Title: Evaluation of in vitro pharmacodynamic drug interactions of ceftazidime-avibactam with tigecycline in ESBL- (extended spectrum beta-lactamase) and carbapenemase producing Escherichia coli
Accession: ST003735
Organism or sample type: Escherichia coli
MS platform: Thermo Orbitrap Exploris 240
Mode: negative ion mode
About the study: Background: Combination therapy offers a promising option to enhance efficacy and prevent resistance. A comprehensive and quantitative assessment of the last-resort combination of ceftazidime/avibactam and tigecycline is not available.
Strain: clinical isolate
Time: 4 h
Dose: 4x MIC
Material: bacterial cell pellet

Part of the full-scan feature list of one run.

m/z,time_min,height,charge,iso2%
61.0182,9.84,1.9e6,-,-
136.8634,9.84,3.3e5,-,-
61.0183,9.88,1.9e6,-,-
132.8680,9.90,1.5e6,-,-
145.0620,9.90,1.0e5,-,-
223.7985,9.94,5.0e5,-,-
89.0245,9.96,4.6e5,-,-
232.9249,9.97,1.0e5,-,-
155.8744,9.97,8.2e4,-,-
132.8680,9.98,1.6e6,-,-
136.8634,9.98,4.4e5,-,-
182.9218,9.98,1.9e5,-,-
227.7938,9.98,7.7e4,-,-
225.7960,9.99,2.5e5,-,-
61.0181,10.00,1.9e6,-,-
125.0433,10.00,1.8e5,1,-
130.9924,10.00,1.3e5,-,-
284.1366,10.01,3.7e5,1,-
221.8007,10.02,4.0e5,-,-
156.9910,10.03,6.2e5,-,-
61.0182,10.05,1.9e6,-,-
89.0245,10.05,5.0e5,-,-
73.0296,10.05,3.8e5,-,-
136.8634,10.07,4.1e5,-,-
180.9240,10.08,4.1e5,-,-
132.8680,10.10,1.5e6,-,-
61.0182,10.13,1.9e6,-,-
136.8634,10.15,3.4e5,-,-
108.0425,10.16,1.1e6,-,-
146.9661,10.17,2.3e6,-,-
193.0201,10.20,6.7e5,-,-
166.0012,10.20,1.2e5,-,-
108.0425,10.21,1.9e6,-,-
156.9910,10.21,5.7e5,-,-
89.0245,10.21,4.6e5,-,-
190.0457,10.21,3.2e5,-,-
239.0742,10.21,1.7e5,-,-
179.0383,10.21,1.4e5,-,-
179.0563,10.23,9.9e4,-,-
259.1300,10.24,1.1e5,1,-
136.8634,10.28,3.5e5,-,-
321.0495,10.28,8.8e4,-,-
156.9910,10.29,6.1e5,-,-
73.0296,10.29,3.8e5,-,-
172.9581,10.29,2.8e5,-,-
106.0412,10.29,1.2e5,-,-
61.0181,10.30,1.9e6,-,-
179.0383,10.36,1.8e5,-,-
156.9910,10.39,5.7e5,-,-
89.0245,10.41,4.5e5,-,-
146.9661,10.43,2.0e6,-,-
131.0351,10.43,1.9e5,-,-
155.0019,10.44,3.9e5,-,-
156.9910,10.46,5.5e5,-,-
176.8435,10.46,8.2e4,-,-
89.0245,10.47,4.6e5,-,-
73.0296,10.47,3.7e5,-,-
136.8634,10.47,3.6e5,-,-
259.1301,10.48,1.1e5,1,-
146.9661,10.49,2.0e6,-,-
338.1338,10.49,8.4e4,-,-
256.1305,10.50,1.1e6,1,-
61.0183,10.51,1.8e6,-,-
132.8680,10.52,1.1e6,-,-
127.0014,10.52,5.3e5,-,-
179.0383,10.53,1.6e5,-,-
61.0182,10.54,2.0e6,-,-
73.0296,10.54,4.0e5,-,-
89.0245,10.55,4.8e5,1,-
173.0821,10.55,1.0e5,-,-
155.0019,10.58,4.4e5,-,-
212.8350,10.58,8.1e4,-,-
61.0182,10.59,1.9e6,-,-
156.9910,10.59,5.5e5,-,-
136.8634,10.61,2.9e5,-,-
106.0412,10.62,1.7e5,-,-
91.0302,10.62,8.4e4,-,-
146.9661,10.63,2.1e6,-,-
245.1144,10.65,1.1e5,1,-
61.0182,10.66,1.9e6,-,-
156.9911,10.66,5.5e5,-,-
146.9661,10.68,2.0e6,-,-
135.8949,10.68,8.0e4,-,-
89.0245,10.71,4.7e5,-,-
136.8634,10.71,2.9e5,-,-
160.0826,10.73,3.4e5,-,-
83.0252,10.74,3.4e5,-,-
146.9661,10.79,2.0e6,-,-
61.0182,10.79,1.9e6,-,-
73.0296,10.79,4.1e5,-,-
127.0015,10.80,5.1e5,-,-
136.8634,10.81,2.7e5,-,-
136.8633,10.84,2.6e5,-,-
123.9022,10.85,7.3e5,-,-
155.0019,10.85,4.7e5,-,-
160.0825,10.85,3.7e5,-,-
179.0383,10.85,1.6e5,-,-
61.0182,10.86,2.0e6,-,-
127.0014,10.89,4.6e5,-,-
168.8364,10.89,1.2e5,-,-
60.0174,10.90,2.4e6,1,-
156.9911,10.90,5.1e5,-,-
136.8633,10.90,2.6e5,-,-
61.0182,10.91,1.9e6,-,-
160.0825,10.91,3.6e5,-,-
172.9581,10.91,2.7e5,-,-
170.8334,10.91,1.8e5,-,-
146.9661,10.92,1.9e6,-,-
61.0182,10.94,1.9e6,-,-
89.0245,10.94,4.9e5,-,-
245.1144,10.96,9.4e5,1,-
131.0352,10.96,2.9e5,-,-
136.8634,10.96,2.8e5,-,-
288.1203,10.97,3.6e5,1,-
179.0383,10.97,1.5e5,-,-
172.8302,10.97,9.7e4,1,-
61.0182,10.99,1.9e6,-,-
89.0245,11.02,4.6e5,-,-
127.0014,11.03,3.9e5,-,-
83.0252,11.03,3.6e5,-,-
249.0552,11.03,1.8e5,1,-
156.9911,11.06,5.2e5,-,-
132.8680,11.07,1.4e6,-,-
83.0252,11.07,3.6e5,-,-
136.8634,11.07,3.6e5,-,-
160.0825,11.07,3.4e5,-,-
61.0182,11.09,1.9e6,-,-
116.9287,11.11,8.9e5,-,-
73.0296,11.11,3.9e5,-,-
61.0182,11.12,1.9e6,-,-
146.9661,11.14,2.0e6,-,-
61.0183,11.14,1.9e6,-,-
127.0014,11.14,4.0e5,-,-
61.0182,11.16,1.9e6,-,-
125.9004,11.16,2.9e5,-,-
89.0245,11.17,4.4e5,-,-
61.0182,11.19,1.8e6,-,-
127.0016,11.20,3.6e5,-,-
61.0182,11.21,1.9e6,-,-
83.0252,11.21,3.3e5,-,-
286.9121,11.21,7.6e4,-,-
89.0245,11.24,4.5e5,-,-
245.0601,11.24,7.8e4,-,-
83.0252,11.25,4.1e5,1,-
73.0296,11.26,4.1e5,-,-
158.9393,11.27,5.4e5,-,-
155.0019,11.27,5.4e5,-,-
344.0330,11.27,1.9e5,1,-
346.0564,11.28,2.0e6,1,2
328.0589,11.28,5.6e5,1,5
245.1145,11.28,3.3e5,1,-
106.0412,11.28,1.2e5,-,-
194.9060,11.29,2.2e6,-,-
428.0595,11.29,1.0e5,1,-
160.0826,11.30,5.4e5,-,-
127.0015,11.31,3.2e5,-,-
208.9348,11.31,2.0e5,-,-
179.0384,11.31,1.8e5,-,-
116.9287,11.32,1.0e6,-,-
123.9022,11.32,6.2e5,-,-
61.0182,11.33,2.0e6,-,-
136.8634,11.35,1.5e5,-,-
210.9318,11.35,8.4e4,-,-
156.9911,11.37,4.7e5,-,-
276.0233,11.39,2.3e5,-,-
61.0182,11.41,2.0e6,-,-
132.8680,11.41,9.2e5,-,-
136.8634,11.42,2.4e5,-,-
123.9022,11.43,6.4e5,-,-
250.9818,11.43,1.4e5,-,-
313.9312,11.43,9.8e4,-,-
61.0182,11.44,1.9e6,-,-
132.8680,11.44,9.4e5,-,-
151.0628,11.44,2.0e5,-,-
540.0541,11.45,6.0e5,1,3
83.0252,11.45,4.0e5,-,-
744.1053,11.45,9.0e4,1,-
662.1019,11.46,1.7e6,1,5
127.0015,11.46,3.2e5,-,-
123.9023,11.49,6.7e5,-,-
133.0522,11.49,1.7e5,-,-
136.8919,11.50,9.6e5,-,-
237.9531,11.50,1.4e5,-,-
165.0195,11.51,4.1e5,1,-
73.0296,11.51,4.1e5,-,-
103.0038,11.51,8.3e4,-,-
61.0182,11.52,2.1e6,-,-
250.9881,11.52,5.0e5,-,-
403.5565,11.52,5.0e5,2,-
187.9844,11.52,4.9e5,-,-
183.9709,11.52,4.6e5,-,-
245.9713,11.52,4.4e5,-,-
133.0523,11.52,3.6e5,-,-
150.0595,11.52,3.2e5,-,-
320.0980,11.52,3.1e5,1,-
106.0696,11.52,2.0e5,-,-
173.0448,11.52,1.8e5,-,-
304.9793,11.52,1.6e5,1,-
168.0280,11.52,1.5e5,-,-
218.9425,11.52,1.5e5,-,-
315.0813,11.52,1.1e5,-,-
100.9338,11.52,1.0e5,-,-
191.0200,11.52,1.0e5,-,-
205.9949,11.52,1.0e5,-,-
342.0803,11.52,9.8e4,-,-
201.9816,11.52,9.3e4,-,-
133.0145,11.53,2.0e5,-,-
128.0355,11.53,1.9e5,-,-
231.0237,11.53,1.9e5,-,-
325.1149,11.53,1.9e5,-,-
102.0562,11.53,1.1e5,-,-
133.9919,11.53,1.0e5,-,-
336.0720,11.53,8.1e4,-,-
347.0970,11.53,7.8e4,-,-
61.0182,11.54,1.9e6,-,-
132.8680,11.54,7.2e5,-,-
135.8950,11.54,3.6e5,1,34
236.0404,11.54,2.7e5,-,-
121.0297,11.54,1.7e5,-,-
132.9004,11.54,1.5e5,-,-
161.9139,11.54,1.1e5,-,-
236.9530,11.55,9.8e5,-,-
195.9060,11.55,4.9e5,1,-
245.1145,11.55,1.8e5,1,-
89.0245,11.56,4.7e5,-,-
83.0252,11.59,3.5e5,-,-
61.0182,11.60,1.9e6,-,-
136.8634,11.60,1.8e5,-,-
136.0438,11.64,1.5e6,-,-
146.9661,11.64,9.5e5,-,-
221.0215,11.64,1.2e5,-,-
116.9287,11.65,1.1e6,-,-
123.9023,11.65,6.4e5,-,-
132.0304,11.65,2.0e5,-,-
61.0182,11.68,1.9e6,-,-
136.8634,11.68,1.6e5,-,-
73.0296,11.69,4.0e5,-,-
123.9022,11.73,6.4e5,-,-
136.8918,11.73,5.9e5,-,-
323.0289,11.74,6.3e5,1,-
231.0988,11.74,5.8e5,1,-
89.0245,11.74,4.5e5,-,-
156.9910,11.74,4.0e5,-,-
170.8335,11.74,2.1e5,1,55
257.0781,11.75,1.9e6,1,1
168.8365,11.75,1.4e5,-,-
278.0188,11.77,9.4e4,-,-
61.0182,11.79,1.9e6,-,-
60.0174,11.80,2.4e6,-,-
146.9661,11.80,1.2e6,-,-
188.0566,11.81,8.9e4,-,-
61.0181,11.82,1.9e6,-,-
127.0014,11.82,3.0e5,-,-
132.8680,11.83,7.0e5,-,-
155.0020,11.83,5.7e5,-,-
156.9911,11.84,4.4e5,-,-
83.0252,11.84,3.9e5,-,-
146.9661,11.85,1.3e6,-,-
61.0182,11.86,1.9e6,-,-
73.0296,11.86,4.4e5,-,-
172.9581,11.86,2.8e5,-,-
119.9471,11.86,8.3e4,-,-
117.0195,11.87,9.1e5,-,-
116.9287,11.88,9.9e5,-,-
83.0252,11.88,4.9e5,-,-
106.0412,11.88,2.6e5,-,-
65.0146,11.88,2.3e5,-,-
89.0245,11.89,4.3e5,-,-
174.0410,11.89,1.9e5,-,-
136.8634,11.89,1.8e5,-,-
146.9661,11.91,1.5e6,-,-
145.0508,11.91,1.4e5,-,-
61.0182,11.93,2.0e6,-,-
73.0296,11.94,2.3e6,-,-
61.0182,11.94,2.0e6,-,-
117.0015,11.94,7.8e4,-,-
83.0252,11.95,4.2e5,-,-
117.0366,11.95,1.2e5,-,-
221.0045,11.96,9.2e4,-,-
216.9448,11.99,1.3e6,1,-
201.9972,11.99,7.2e5,1,-
294.9839,11.99,9.9e4,-,-
61.0182,12.00,2.0e6,-,-
257.0281,12.00,6.0e5,1,-
273.0020,12.00,1.9e5,-,-
217.9450,12.00,1.6e5,-,-
236.9784,12.00,8.1e4,-,-
99.0089,12.01,9.7e5,1,-
279.0099,12.01,1.6e5,-,-
316.9660,12.01,1.4e5,-,-
199.0227,12.01,1.2e5,-,-
300.9920,12.02,1.3e5,-,-
214.8332,12.02,8.4e4,-,-
61.0183,12.05,1.9e6,-,-
106.0412,12.06,3.9e5,-,-
91.0303,12.06,9.0e4,-,-
146.9661,12.07,1.4e6,-,-
229.0120,12.07,1.5e5,-,-
132.8680,12.08,6.9e5,-,-
194.9060,12.09,1.7e6,-,-
136.8634,12.10,1.8e5,-,-
606.0744,12.11,1.6e5,1,-
61.0182,12.13,1.9e6,-,-
89.0245,12.14,4.4e5,-,-
83.0252,12.14,4.0e5,-,-
73.0296,12.18,5.3e5,-,-
131.0352,12.18,2.5e5,1,-
132.8680,12.19,7.5e5,-,-
156.9911,12.19,4.4e5,-,-
306.0499,12.19,7.6e4,-,-
146.9661,12.20,1.4e6,-,-
243.0988,12.20,1.7e5,1,-
172.9581,12.21,3.3e5,-,-
83.0252,12.23,3.8e5,-,-
61.9879,12.25,2.7e5,-,-
73.0296,12.26,4.5e5,-,-
247.0937,12.27,8.2e4,-,-
116.9287,12.29,7.6e5,-,-
146.9662,12.30,1.3e6,-,-
132.8681,12.30,8.1e5,-,-
156.9911,12.30,4.4e5,-,-
136.8634,12.30,2.0e5,-,-
123.9023,12.31,6.1e5,-,-
73.0296,12.34,4.3e5,-,-
132.8681,12.35,8.7e5,-,-
123.9023,12.35,5.9e5,-,-
136.8634,12.35,2.2e5,-,-
61.0182,12.38,1.8e6,-,-
134.8651,12.38,4.6e5,-,-
382.5512,12.39,1.1e6,1,-
83.0252,12.39,3.9e5,-,-
172.9582,12.39,3.4e5,-,-
383.0530,12.39,2.5e5,-,-
273.1207,12.40,2.3e5,1,-
134.8663,12.41,2.2e5,-,-
123.9022,12.44,5.7e5,-,-
73.0296,12.44,4.4e5,-,-
117.0195,12.44,4.0e5,-,-
83.0252,12.45,3.8e5,-,-
194.9061,12.46,1.9e6,-,-
233.0782,12.50,2.6e5,1,-
147.0301,12.50,1.3e5,1,-
133.0145,12.51,2.5e5,-,-
231.0989,12.51,1.9e5,1,-
213.0884,12.51,8.2e4,-,-
61.0182,12.52,1.8e6,-,-
96.9698,12.52,1.7e6,-,-
216.9287,12.52,8.7e4,-,-
83.0253,12.53,3.4e5,-,-
96.9697,12.54,1.8e6,-,-
134.8948,12.54,1.2e6,-,-
78.9592,12.54,2.7e5,-,-
191.0200,12.54,1.7e5,-,-
174.9472,12.54,1.4e5,-,-
61.0182,12.55,2.0e6,-,-
89.0245,12.56,4.7e5,-,-
179.0384,12.56,1.8e5,-,-
178.9730,12.57,1.1e5,-,-
123.9023,12.58,5.6e5,-,-
61.0182,12.61,1.9e6,-,-
132.8681,12.61,6.2e5,-,-
136.8634,12.62,1.6e5,-,-
217.0832,12.64,8.4e4,-,-
141.0171,12.65,2.1e6,-,-
132.8680,12.69,6.3e5,-,-
89.0245,12.69,4.5e5,-,-
565.0479,12.71,1.3e6,1,4
350.8612,12.71,8.8e4,1,-
91.0303,12.71,8.4e4,-,-
61.0182,12.72,1.9e6,-,-
587.0299,12.72,1.7e5,1,-
426.0229,12.74,4.7e5,1,-
89.0245,12.74,4.6e5,-,-
83.0252,12.76,4.2e5,-,-
618.0854,12.76,9.0e4,1,-
141.0171,12.77,2.0e6,-,-
179.0384,12.77,1.8e5,-,-
322.0449,12.78,1.4e5,1,-
61.0182,12.79,1.7e6,-,-
60.0174,12.80,2.3e6,-,-
83.0252,12.82,4.8e5,-,-
106.0412,12.82,4.6e5,-,-
61.0182,12.83,1.8e6,-,-
89.0245,12.83,4.4e5,-,-
73.0296,12.88,4.3e5,-,-
61.0182,12.90,1.9e6,-,-
249.0269,12.90,8.1e4,-,-
269.0130,12.91,1.1e5,-,-
247.0310,12.92,9.8e5,-,-
123.9023,12.93,5.3e5,-,-
71.0139,12.93,1.6e5,-,-
338.5447,12.93,1.5e5,2,-
156.9911,12.94,3.8e5,-,-
182.9217,12.94,7.7e4,-,-
136.8634,12.96,1.4e5,-,-
194.9061,12.97,1.5e6,-,-
115.0039,12.97,8.9e5,1,-
71.0140,12.97,3.1e5,1,-
83.0252,12.99,4.4e5,1,-
141.0171,13.01,2.0e6,-,-
